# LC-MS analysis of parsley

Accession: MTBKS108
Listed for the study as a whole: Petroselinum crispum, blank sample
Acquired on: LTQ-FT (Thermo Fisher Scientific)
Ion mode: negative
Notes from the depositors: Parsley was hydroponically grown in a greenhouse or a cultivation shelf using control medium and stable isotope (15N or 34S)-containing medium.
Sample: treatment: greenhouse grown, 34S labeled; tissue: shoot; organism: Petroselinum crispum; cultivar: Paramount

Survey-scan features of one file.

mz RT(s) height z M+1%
521.2527 4398 1.9e4 1 26
675.3594 4406 2.5e4 1 39
721.3643 4408 8.4e4 1 32
503.1498 4418 8.0e4 1 33
1060.2167 4420 1.9e4 1 71
474.2625 4424 3.4e4 1 23
236.1056 4442 5.0e4 1 20
221.1549 4449 5.2e4 1 15
236.1057 4452 7.9e4 1 13
220.1472 4452 3.1e4 1 15
609.3408 4452 1.9e4 1 34
221.1550 4454 6.2e4 1 13
220.1471 4454 3.4e4 1 14
635.2918 4454 1.7e4 1 30
531.2812 4469 3.4e4 1 26
562.3149 4526 7.1e4 1 24
966.4436 4529 2.2e4 1 48
687.3596 4555 2.9e4 - -
833.4438 4570 2.8e4 1 41
447.2393 4573 2.2e4 1 21
677.3750 4581 8.8e4 1 30
502.2944 4602 2.6e4 1 23
713.2597 4608 6.4e4 1 42
505.2807 4641 7.4e4 1 25
1467.4093 4652 3.3e4 3 250
723.3801 4673 2.5e4 1 33
487.2915 4679 1.8e4 1 24
485.2827 4693 8.5e4 1 26
483.2730 4693 4.4e4 1 20
279.2332 4700 4.9e4 1 17
953.5632 4700 2.1e4 1 52
563.1409 4720 3.2e4 1 25
649.1406 4726 9.7e4 1 29
433.2599 4743 1.6e4 1 25
753.3007 4764 1.7e4 1 30
397.1356 4767 1.9e4 1 12
1130.6614 4773 4.7e4 1 54
953.5637 4778 5.3e4 1 50
279.2333 4781 2.6e4 1 18
853.4225 4803 3.7e4 1 40
504.3100 4831 5.6e4 1 26
526.3157 4857 2.3e4 - -
513.3071 4866 9.7e4 1 25
277.2177 4866 3.2e4 1 15
699.3801 4881 8.6e4 1 30
653.3755 4881 3.4e4 1 29
1083.6638 4920 9.5e4 1 56
559.3127 4939 4.1e4 1 27
709.2282 4942 7.1e4 1 38
784.4105 4959 1.9e4 1 42
693.3852 4962 2.7e4 1 34
655.3700 4965 4.1e4 1 30
863.4951 4985 3.4e4 1 59
371.2230 4997 3.0e4 1 22
255.2332 5002 1.9e4 - -
884.5287 5002 1.8e4 1 48
905.5627 5013 9.3e4 1 40
255.2333 5013 3.2e4 1 15
731.3779 5084 1.6e4 1 41
540.3312 5100 1.8e4 1 20
841.4595 5109 1.8e4 1 49
795.4900 5131 2.3e4 1 42
841.4951 5135 4.1e4 1 41
478.2942 5150 4.2e4 1 19
695.4014 5160 2.7e4 1 33
773.4326 5163 5.3e4 1 40
515.3230 5175 2.3e4 1 23
520.2686 5181 3.5e4 1 20
681.3854 5188 5.1e4 1 34
1035.6626 5224 8.9e4 1 50
483.2732 5252 4.9e4 - -
566.3466 5274 4.7e4 1 26
580.3263 5274 2.3e4 1 26
739.3909 5293 2.1e4 1 36
685.3804 5360 5.8e4 1 33
459.2757 5377 2.2e4 1 23
785.4330 5383 2.3e4 1 36
566.3463 5392 8.3e4 1 26
743.4868 5405 2.5e4 - -
459.2757 5424 1.9e4 1 23
537.3288 5424 1.7e4 1 22
753.4061 5469 9.1e4 1 40
711.3964 5551 6.5e4 1 40
927.4963 5558 2.3e4 1 47
679.4068 5580 2.1e4 1 36
872.5297 5618 3.6e4 1 43
757.4379 5649 4.5e4 1 37
447.2522 5668 5.3e4 1 21
743.4236 5711 1.9e4 1 35
715.3836 5716 8.3e4 1 37
1405.8320 5716 3.1e4 1 79
447.2246 5719 3.8e4 1 18
480.3105 5734 1.9e4 1 19
691.4064 5752 6.5e4 1 36
727.3831 5752 2.6e4 1 42
1088.7958 5758 4.5e4 1 75
804.5059 5758 2.9e4 1 40
663.4273 5761 1.8e4 1 41
725.4124 5805 1.8e4 1 39
680.4102 5814 2.0e4 - -
845.4853 5827 2.3e4 1 48
781.4385 5836 1.8e4 1 36
845.4843 5863 7.5e4 1 51
1078.7680 5875 1.8e4 1 70
1088.7957 5878 7.4e4 1 78
804.5057 5878 4.9e4 1 42
575.1436 5878 3.1e4 1 21
845.4844 5901 6.7e4 1 52
823.4848 5901 2.0e4 1 46
1088.7958 5907 6.2e4 1 81
804.5059 5907 4.0e4 1 42
1078.7679 5907 1.8e4 1 71
734.4766 5933 4.7e4 1 41
821.4697 5966 3.0e4 1 42
727.4274 5975 4.7e4 1 39
804.5059 5981 7.1e4 1 47
854.4893 5981 2.1e4 1 53
1078.7684 5981 1.9e4 1 81
758.5009 5981 1.8e4 - -
739.4279 6004 3.2e4 1 31
811.4412 6009 3.0e4 1 55
775.4644 6009 2.0e4 1 46
605.1521 6012 3.8e4 1 27
563.1416 6012 1.7e4 - -
340.2413 6015 2.7e4 1 22
685.4821 6017 3.9e4 1 37
785.4698 6017 1.8e4 1 44
701.4641 6017 1.6e4 - -
709.4821 6020 2.8e4 1 40
649.1419 6022 3.1e4 1 38
997.5754 6022 2.4e4 1 58
847.5076 6035 1.9e4 1 45
893.5125 6038 3.7e4 1 43
821.4700 6043 9.7e4 1 44
677.4069 6046 2.6e4 1 44
755.4151 6056 2.0e4 1 37
927.5825 6067 5.0e4 1 44
271.2283 6067 1.8e4 1 22
1021.5719 6069 2.2e4 1 50
891.6065 6077 4.1e4 1 45
1005.5983 6082 1.9e4 1 52
821.4705 6090 3.4e4 1 41
761.4854 6098 2.4e4 1 43
797.4629 6098 2.0e4 1 47
519.3372 6108 2.0e4 1 24
917.6222 6111 5.3e4 - -
953.5978 6124 7.8e4 1 48
1047.5880 6124 2.8e4 1 48
918.6256 6124 2.5e4 1 36
980.6176 6124 2.1e4 1 50
1031.6142 6129 3.3e4 1 56
805.4757 6137 6.3e4 1 44
759.4699 6137 4.4e4 1 41
725.4641 6142 5.0e4 1 44
849.5021 6155 2.8e4 1 53
709.4542 6163 4.0e4 1 38
605.2417 6163 2.7e4 1 36
430.9742 6163 2.3e4 1 10
847.5018 6166 6.0e4 1 45
755.4596 6166 3.7e4 1 37
767.4595 6179 1.9e4 1 33
687.5789 6184 3.5e4 1 39
954.8619 6184 2.5e4 1 31
953.8591 6205 3.7e4 - -
989.8358 6205 2.4e4 1 68
453.2717 6211 3.1e4 - -
407.2660 6213 3.8e4 1 20
811.5585 6225 4.8e4 1 41
727.4795 6227 3.4e4 1 39
661.4117 6238 5.0e4 1 39
707.4174 6238 3.5e4 1 40
645.4171 6238 2.8e4 1 43
945.6267 6238 2.1e4 2 118
1001.8689 6249 3.0e4 - -
835.5227 6251 4.0e4 1 44
907.5439 6262 6.0e4 1 47
943.5195 6262 6.0e4 1 51
1037.5096 6262 3.5e4 1 47
970.5382 6262 2.7e4 1 47
1021.5354 6265 4.4e4 1 49
833.5064 6291 1.7e4 1 49
979.6144 6296 2.9e4 1 49
943.6379 6296 2.8e4 1 49
774.6490 6311 2.9e4 - -
334.8637 6311 2.7e4 - -
626.7241 6311 2.6e4 1 30
480.7941 6311 1.7e4 1 37
190.9282 6313 2.2e4 - -
